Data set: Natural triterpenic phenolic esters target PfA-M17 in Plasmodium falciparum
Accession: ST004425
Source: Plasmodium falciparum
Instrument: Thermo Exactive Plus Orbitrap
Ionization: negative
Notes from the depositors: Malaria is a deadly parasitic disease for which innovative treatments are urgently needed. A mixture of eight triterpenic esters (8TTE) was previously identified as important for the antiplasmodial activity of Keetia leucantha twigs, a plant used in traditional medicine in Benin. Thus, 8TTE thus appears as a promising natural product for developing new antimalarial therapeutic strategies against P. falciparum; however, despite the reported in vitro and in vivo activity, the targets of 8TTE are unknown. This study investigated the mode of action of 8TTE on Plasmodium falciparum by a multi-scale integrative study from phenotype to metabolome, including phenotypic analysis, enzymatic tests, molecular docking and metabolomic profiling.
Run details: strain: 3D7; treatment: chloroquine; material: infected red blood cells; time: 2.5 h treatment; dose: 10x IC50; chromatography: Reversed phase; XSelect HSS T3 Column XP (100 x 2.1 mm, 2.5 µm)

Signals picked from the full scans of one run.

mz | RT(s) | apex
140.778 | 76 | 9.2e5
598.953 | 76 | 6.6e5
254.967 | 76 | 6.1e5
145.061 | 77 | 3.1e6
102.056 | 77 | 2.8e6
104.035 | 77 | 1.4e6
173.104 | 77 | 3.5e6
266.061 | 77 | 1.7e6
348.064 | 77 | 1.5e6
430.067 | 77 | 6.5e5
186.038 | 78 | 4.9e6
102.056 | 78 | 4.6e6
483.100 | 78 | 3.4e6
213.049 | 78 | 3.3e6
156.027 | 78 | 2.3e6
309.067 | 78 | 2.0e6
565.102 | 78 | 1.4e6
252.046 | 78 | 1.3e6
255.107 | 78 | 1.2e6
318.068 | 78 | 1.2e6
417.071 | 78 | 1.2e6
334.049 | 78 | 9.7e5
268.041 | 78 | 9.4e5
295.052 | 78 | 9.3e5
499.074 | 78 | 9.1e5
391.070 | 78 | 7.1e5
282.056 | 78 | 6.4e5
320.033 | 78 | 5.9e5
350.044 | 78 | 5.8e5
238.030 | 78 | 5.5e5
377.055 | 78 | 5.4e5
321.079 | 79 | 5.5e6
88.040 | 79 | 5.3e6
200.053 | 79 | 3.9e6
335.068 | 79 | 3.1e6
119.035 | 79 | 3.1e6
263.096 | 79 | 2.6e6
89.024 | 79 | 2.3e6
155.001 | 79 | 1.2e6
222.014 | 79 | 1.1e6
165.078 | 79 | 1.0e6
261.058 | 79 | 7.3e5
212.054 | 79 | 6.3e5
403.082 | 79 | 6.3e5
414.142 | 79 | 5.9e5
324.082 | 79 | 5.8e5
104.035 | 79 | 5.1e6
130.051 | 79 | 4.0e6
161.045 | 79 | 3.2e6
334.125 | 79 | 2.8e6
143.034 | 79 | 2.0e6
113.024 | 79 | 1.9e6
348.120 | 79 | 1.9e6
405.142 | 79 | 1.8e6
311.109 | 79 | 1.7e6
364.115 | 79 | 1.6e6
282.119 | 79 | 1.5e6
254.087 | 79 | 1.5e6
101.024 | 79 | 1.4e6
378.131 | 79 | 1.2e6
113.035 | 79 | 1.1e6
127.051 | 79 | 1.1e6
391.126 | 79 | 8.2e5
310.114 | 79 | 6.2e5
579.174 | 79 | 6.0e5
334.105 | 79 | 5.7e5
128.035 | 79 | 5.4e5
392.160 | 80 | 3.3e6
513.145 | 80 | 6.0e5
369.144 | 80 | 3.1e6
238.089 | 80 | 2.9e6
119.035 | 80 | 2.5e6
333.079 | 80 | 1.6e6
735.269 | 80 | 6.8e5
89.024 | 81 | 2.9e6
713.287 | 81 | 1.2e6
215.103 | 81 | 8.0e5
185.093 | 81 | 6.4e5
616.208 | 81 | 6.3e5
238.100 | 81 | 5.4e5
378.110 | 81 | 4.9e6
88.040 | 81 | 4.2e6
237.099 | 81 | 1.6e6
143.035 | 81 | 1.5e6
658.255 | 81 | 1.2e6
237.081 | 81 | 1.1e6
237.192 | 81 | 1.1e6
180.059 | 82 | 1.7e6
236.990 | 82 | 1.2e6
130.051 | 83 | 3.3e6
161.045 | 83 | 2.7e6
237.190 | 83 | 1.1e6
477.175 | 83 | 8.3e5
359.119 | 83 | 7.6e5
149.045 | 83 | 6.0e5
101.024 | 83 | 1.1e6
118.051 | 84 | 3.4e6
89.024 | 84 | 2.9e6
113.024 | 84 | 1.5e6
422.142 | 84 | 1.1e6
